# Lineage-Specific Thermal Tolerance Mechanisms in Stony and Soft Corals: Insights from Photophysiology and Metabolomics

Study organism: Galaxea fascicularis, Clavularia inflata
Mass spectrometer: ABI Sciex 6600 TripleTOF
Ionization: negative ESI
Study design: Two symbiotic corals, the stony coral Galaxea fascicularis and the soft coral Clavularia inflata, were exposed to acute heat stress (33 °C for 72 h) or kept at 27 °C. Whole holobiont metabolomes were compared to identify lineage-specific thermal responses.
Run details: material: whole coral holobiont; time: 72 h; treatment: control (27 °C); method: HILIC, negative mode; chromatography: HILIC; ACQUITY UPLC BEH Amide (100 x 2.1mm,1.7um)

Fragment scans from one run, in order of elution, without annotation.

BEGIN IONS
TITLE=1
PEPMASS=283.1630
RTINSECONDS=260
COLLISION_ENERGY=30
59.014 13
130.085 100
201.018 12
END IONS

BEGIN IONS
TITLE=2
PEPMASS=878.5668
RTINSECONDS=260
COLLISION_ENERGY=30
176.091 100
293.170 36
527.334 9
END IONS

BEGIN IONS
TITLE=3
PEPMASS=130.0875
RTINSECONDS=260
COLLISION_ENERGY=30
44.999 100
66.036 20
END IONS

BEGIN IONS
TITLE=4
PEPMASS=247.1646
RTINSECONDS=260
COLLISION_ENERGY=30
130.087 100
END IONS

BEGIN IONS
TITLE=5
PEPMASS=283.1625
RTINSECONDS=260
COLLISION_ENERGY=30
59.014 13
130.087 100
END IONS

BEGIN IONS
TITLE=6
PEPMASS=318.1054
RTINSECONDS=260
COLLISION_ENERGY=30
59.014 100
157.035 22
201.024 42
END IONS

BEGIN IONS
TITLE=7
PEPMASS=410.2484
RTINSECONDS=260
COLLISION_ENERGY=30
59.015 100
176.094 13
END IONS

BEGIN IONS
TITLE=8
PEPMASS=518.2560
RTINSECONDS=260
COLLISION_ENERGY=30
201.085 13
488.225 15
488.247 100
488.286 21
END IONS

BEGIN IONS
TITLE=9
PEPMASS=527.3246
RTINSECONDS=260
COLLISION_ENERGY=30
59.014 51
176.092 100
END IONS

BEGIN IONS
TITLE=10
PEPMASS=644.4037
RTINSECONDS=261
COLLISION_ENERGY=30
59.014 13
176.092 100
END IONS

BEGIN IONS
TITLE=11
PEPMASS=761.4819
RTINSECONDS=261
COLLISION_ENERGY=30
59.014 4
176.092 100
293.170 13
END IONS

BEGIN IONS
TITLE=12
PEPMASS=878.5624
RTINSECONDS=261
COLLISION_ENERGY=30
176.092 100
293.170 54
410.251 7
527.329 11
END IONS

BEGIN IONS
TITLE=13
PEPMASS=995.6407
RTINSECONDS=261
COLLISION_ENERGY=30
176.092 90
293.172 90
410.247 14
527.328 100
644.399 21
END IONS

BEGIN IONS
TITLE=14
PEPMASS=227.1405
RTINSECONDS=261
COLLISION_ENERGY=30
59.014 22
130.087 100
END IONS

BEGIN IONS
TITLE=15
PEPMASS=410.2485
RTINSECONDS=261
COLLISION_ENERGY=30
59.015 100
176.091 25
END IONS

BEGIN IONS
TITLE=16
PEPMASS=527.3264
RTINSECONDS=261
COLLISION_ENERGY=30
59.014 47
176.092 100
END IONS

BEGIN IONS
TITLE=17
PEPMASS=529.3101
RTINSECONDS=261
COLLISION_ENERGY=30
59.016 34
60.992 56
61.016 6
102.055 9
116.073 16
176.094 53
177.094 7
178.069 100
178.096 13
529.308 16
END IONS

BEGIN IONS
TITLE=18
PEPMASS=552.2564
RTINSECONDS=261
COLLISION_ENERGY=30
59.015 5
201.024 100
END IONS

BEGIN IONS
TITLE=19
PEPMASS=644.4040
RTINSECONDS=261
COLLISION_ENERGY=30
59.014 11
176.092 100
END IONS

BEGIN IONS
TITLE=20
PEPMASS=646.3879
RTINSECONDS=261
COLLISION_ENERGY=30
59.016 4
60.994 15
116.073 5
134.083 11
176.091 89
177.092 34
178.071 100
178.093 20
END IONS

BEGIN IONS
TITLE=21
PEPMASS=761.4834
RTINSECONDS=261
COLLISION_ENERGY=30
59.014 6
176.092 100
293.170 13
END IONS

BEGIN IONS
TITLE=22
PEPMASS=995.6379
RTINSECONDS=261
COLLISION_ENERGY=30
176.092 66
293.170 76
410.246 18
527.326 100
644.410 15
END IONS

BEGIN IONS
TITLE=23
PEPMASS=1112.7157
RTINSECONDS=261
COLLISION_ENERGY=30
176.091 32
293.169 38
410.244 8
527.326 100
644.408 96
644.476 4
761.488 36
878.549 6
END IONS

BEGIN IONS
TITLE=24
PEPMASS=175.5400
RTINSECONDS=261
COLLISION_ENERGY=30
59.015 100
END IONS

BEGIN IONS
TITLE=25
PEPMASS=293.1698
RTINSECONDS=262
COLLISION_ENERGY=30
59.015 100
END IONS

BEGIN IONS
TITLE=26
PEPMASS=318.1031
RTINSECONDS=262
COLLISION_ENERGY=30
59.014 100
157.034 25
201.024 66
END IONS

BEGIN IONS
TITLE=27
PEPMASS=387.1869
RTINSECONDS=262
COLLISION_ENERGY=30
59.017 43
130.088 32
145.068 100
155.046 34
187.108 57
229.133 63
END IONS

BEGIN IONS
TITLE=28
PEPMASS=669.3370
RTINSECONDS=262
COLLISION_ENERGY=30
201.026 100
318.103 9
END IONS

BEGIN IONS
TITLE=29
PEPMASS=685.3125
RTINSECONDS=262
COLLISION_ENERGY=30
173.018 8
217.005 100
END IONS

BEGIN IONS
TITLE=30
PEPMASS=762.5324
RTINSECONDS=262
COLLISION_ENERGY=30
59.013 3
176.092 100
177.096 15
293.172 9
294.174 6
END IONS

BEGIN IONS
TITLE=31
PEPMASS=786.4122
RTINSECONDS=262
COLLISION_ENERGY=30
176.095 5
201.024 100
318.106 15
END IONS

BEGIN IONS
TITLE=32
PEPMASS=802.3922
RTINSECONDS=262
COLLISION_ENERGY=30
217.001 100
334.075 5
334.087 12
END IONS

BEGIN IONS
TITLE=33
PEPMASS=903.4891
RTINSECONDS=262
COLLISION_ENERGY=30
201.023 100
317.087 7
318.087 11
318.105 65
435.194 14
552.266 7
END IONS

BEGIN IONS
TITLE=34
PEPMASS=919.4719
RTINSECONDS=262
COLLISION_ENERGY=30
217.004 100
334.083 42
334.107 5
451.157 10
END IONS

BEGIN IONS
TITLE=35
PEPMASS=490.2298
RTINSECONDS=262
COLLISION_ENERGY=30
490.213 40
490.236 100
END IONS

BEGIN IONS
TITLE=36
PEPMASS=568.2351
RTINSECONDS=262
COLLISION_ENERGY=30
217.003 100
END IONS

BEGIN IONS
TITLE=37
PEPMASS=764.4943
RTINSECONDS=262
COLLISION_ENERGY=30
60.995 6
176.084 15
176.096 5
177.097 23
178.072 100
179.070 47
END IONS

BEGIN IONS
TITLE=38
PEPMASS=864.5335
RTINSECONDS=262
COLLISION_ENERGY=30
162.077 100
END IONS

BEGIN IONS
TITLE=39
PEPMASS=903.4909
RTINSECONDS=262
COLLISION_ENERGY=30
201.027 46
318.101 100
435.189 20
552.244 12
END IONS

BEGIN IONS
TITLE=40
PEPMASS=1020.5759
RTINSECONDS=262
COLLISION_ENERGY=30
201.026 52
318.103 100
435.179 43
552.258 96
669.322 10
END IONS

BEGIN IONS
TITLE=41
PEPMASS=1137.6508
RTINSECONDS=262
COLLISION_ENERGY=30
201.026 12
318.102 64
435.185 11
552.257 100
552.287 20
669.346 51
669.374 29
786.422 55
END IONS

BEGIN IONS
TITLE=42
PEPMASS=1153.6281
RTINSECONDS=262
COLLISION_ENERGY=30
334.060 10
334.076 15
451.153 23
568.211 10
568.233 7
568.266 20
685.313 100
802.390 19
802.419 19
END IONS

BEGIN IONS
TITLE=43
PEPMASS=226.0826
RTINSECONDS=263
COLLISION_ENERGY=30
127.049 17
128.033 7
130.088 100
145.064 11
END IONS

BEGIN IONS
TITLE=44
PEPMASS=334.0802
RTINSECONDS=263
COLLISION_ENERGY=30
59.014 60
156.979 10
173.013 100
217.005 81
END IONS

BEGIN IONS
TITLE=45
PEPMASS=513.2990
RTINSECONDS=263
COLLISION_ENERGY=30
44.998 2
162.070 7
162.081 2
257.166 4
328.200 9
513.304 100
END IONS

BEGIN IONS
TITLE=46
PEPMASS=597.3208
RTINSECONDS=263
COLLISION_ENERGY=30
258.145 17
482.265 1
597.324 100
END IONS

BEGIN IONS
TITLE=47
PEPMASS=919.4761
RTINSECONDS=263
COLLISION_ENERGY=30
217.002 100
334.078 38
451.148 4
END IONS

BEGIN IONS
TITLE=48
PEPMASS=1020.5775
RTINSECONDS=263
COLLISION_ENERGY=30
201.024 37
318.104 100
435.177 38
552.258 59
669.327 21
669.356 9
END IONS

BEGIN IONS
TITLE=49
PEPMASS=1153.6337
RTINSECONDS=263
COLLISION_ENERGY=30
217.006 25
334.087 30
568.240 100
685.317 97
802.391 19
802.419 73
END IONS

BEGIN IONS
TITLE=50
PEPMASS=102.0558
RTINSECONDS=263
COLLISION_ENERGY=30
41.999 100
END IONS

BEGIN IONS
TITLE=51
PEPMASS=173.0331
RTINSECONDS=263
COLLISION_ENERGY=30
59.016 16
118.026 67
146.022 100
END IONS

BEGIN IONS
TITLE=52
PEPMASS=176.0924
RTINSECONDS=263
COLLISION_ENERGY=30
59.015 100
END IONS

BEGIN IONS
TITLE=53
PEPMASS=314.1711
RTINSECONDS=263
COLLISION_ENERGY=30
59.012 8
130.086 34
183.147 100
284.164 66
END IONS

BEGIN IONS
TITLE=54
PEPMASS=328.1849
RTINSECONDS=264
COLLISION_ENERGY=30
130.085 17
171.081 100
END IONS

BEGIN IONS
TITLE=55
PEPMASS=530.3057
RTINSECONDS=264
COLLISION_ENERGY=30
59.016 23
60.995 91
178.072 100
179.072 40
END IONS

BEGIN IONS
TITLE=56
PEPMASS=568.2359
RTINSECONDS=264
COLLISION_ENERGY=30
217.002 100
382.720 3
END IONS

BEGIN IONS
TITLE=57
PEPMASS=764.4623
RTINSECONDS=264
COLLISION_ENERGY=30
60.992 17
176.094 7
178.073 100
178.094 7
179.072 86
295.160 18
END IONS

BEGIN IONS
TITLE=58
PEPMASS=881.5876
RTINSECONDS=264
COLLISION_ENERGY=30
176.090 16
178.073 100
179.072 52
295.151 67
296.153 21
END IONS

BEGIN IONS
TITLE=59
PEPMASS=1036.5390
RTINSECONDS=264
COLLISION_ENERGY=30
217.005 100
334.079 78
568.243 90
685.329 13
END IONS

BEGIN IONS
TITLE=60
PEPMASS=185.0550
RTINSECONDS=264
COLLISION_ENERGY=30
98.028 100
END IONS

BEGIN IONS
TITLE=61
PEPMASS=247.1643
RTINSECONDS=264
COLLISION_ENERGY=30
130.088 100
END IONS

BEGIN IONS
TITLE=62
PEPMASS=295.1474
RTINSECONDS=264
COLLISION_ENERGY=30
58.007 12
59.016 24
60.018 4
60.995 100
61.019 5
116.071 39
130.087 33
END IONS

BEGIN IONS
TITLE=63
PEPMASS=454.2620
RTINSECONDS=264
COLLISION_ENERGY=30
454.277 100
END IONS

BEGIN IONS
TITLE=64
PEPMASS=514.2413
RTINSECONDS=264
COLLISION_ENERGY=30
440.230 70
452.211 36
470.228 100
470.255 14
470.272 18
END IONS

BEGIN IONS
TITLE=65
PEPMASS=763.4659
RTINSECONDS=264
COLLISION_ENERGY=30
60.995 10
176.091 22
177.094 9
178.072 100
295.148 17
END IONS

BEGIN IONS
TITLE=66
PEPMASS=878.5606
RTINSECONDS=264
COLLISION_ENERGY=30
176.091 100
293.171 24
410.244 7
527.335 7
END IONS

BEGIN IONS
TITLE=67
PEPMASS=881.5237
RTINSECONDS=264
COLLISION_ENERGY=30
60.993 10
176.095 15
177.098 8
178.072 100
179.073 19
295.139 29
295.150 12
412.254 29
END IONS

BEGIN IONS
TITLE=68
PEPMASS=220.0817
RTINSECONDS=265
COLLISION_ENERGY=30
59.017 100
END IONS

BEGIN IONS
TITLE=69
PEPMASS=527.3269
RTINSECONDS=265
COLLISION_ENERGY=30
59.014 35
176.092 100
END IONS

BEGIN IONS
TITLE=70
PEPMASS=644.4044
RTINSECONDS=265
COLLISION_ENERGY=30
59.015 9
176.091 100
END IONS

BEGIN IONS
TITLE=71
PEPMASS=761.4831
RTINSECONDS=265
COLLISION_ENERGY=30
59.013 8
176.091 100
293.170 15
END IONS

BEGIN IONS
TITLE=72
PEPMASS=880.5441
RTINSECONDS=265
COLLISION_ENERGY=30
176.095 22
177.096 6
178.070 100
293.163 9
295.148 41
529.310 24
END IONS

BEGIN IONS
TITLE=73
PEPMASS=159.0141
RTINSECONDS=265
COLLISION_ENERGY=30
59.014 100
97.016 12
END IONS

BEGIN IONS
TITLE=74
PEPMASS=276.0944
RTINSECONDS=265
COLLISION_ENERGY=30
59.015 61
115.026 31
141.001 23
159.014 100
END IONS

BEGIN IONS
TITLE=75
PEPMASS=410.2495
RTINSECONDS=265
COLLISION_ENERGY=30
59.015 100
236.101 17
END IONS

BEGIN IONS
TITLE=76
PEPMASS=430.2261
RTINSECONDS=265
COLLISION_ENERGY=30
217.005 43
288.065 100
END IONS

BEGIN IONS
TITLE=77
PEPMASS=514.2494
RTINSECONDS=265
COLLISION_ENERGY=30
440.209 29
452.209 12
470.224 100
470.264 12
END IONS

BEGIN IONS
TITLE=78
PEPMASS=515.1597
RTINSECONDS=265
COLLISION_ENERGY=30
111.010 18
129.018 16
313.221 25
455.137 25
455.164 9
471.225 25
471.252 100
471.289 19
485.280 63
END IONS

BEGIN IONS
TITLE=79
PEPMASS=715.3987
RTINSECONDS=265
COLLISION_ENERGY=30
685.375 4
715.400 100
END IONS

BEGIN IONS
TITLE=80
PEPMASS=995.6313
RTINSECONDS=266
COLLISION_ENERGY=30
527.351 100
END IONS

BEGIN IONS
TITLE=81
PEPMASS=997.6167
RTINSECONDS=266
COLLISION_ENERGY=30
177.099 22
178.071 33
412.236 100
END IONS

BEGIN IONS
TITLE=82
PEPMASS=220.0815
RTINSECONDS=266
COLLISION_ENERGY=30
59.014 100
END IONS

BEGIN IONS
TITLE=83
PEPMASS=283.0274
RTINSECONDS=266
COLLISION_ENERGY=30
59.014 100
61.989 27
130.087 33
157.032 50
201.018 48
201.033 18
END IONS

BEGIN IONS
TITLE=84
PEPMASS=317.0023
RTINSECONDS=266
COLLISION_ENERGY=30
59.014 74
131.005 8
159.015 90
173.014 24
217.001 100
256.987 6
298.987 19
END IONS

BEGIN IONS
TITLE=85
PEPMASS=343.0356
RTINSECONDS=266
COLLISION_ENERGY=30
59.014 29
157.032 28
201.025 100
END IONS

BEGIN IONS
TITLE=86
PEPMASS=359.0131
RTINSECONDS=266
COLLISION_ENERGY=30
59.014 51
156.984 9
157.036 5
173.011 36
201.026 31
217.002 100
315.169 4
END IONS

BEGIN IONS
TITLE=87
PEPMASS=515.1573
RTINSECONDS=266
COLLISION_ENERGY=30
111.006 15
129.020 58
261.059 22
279.069 8
453.217 20
455.111 39
455.134 39
455.159 15
471.227 50
471.255 100
END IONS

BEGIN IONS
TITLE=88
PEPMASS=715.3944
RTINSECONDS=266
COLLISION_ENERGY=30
130.087 1
715.395 100
END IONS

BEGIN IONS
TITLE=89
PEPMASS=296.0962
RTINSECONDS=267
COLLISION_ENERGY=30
60.991 12
62.993 24
75.010 100
END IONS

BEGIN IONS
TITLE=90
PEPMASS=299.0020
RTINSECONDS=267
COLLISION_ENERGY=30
59.014 100
173.012 70
217.005 71
END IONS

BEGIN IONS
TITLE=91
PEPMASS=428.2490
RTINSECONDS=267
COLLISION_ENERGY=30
235.989 74
428.253 100
END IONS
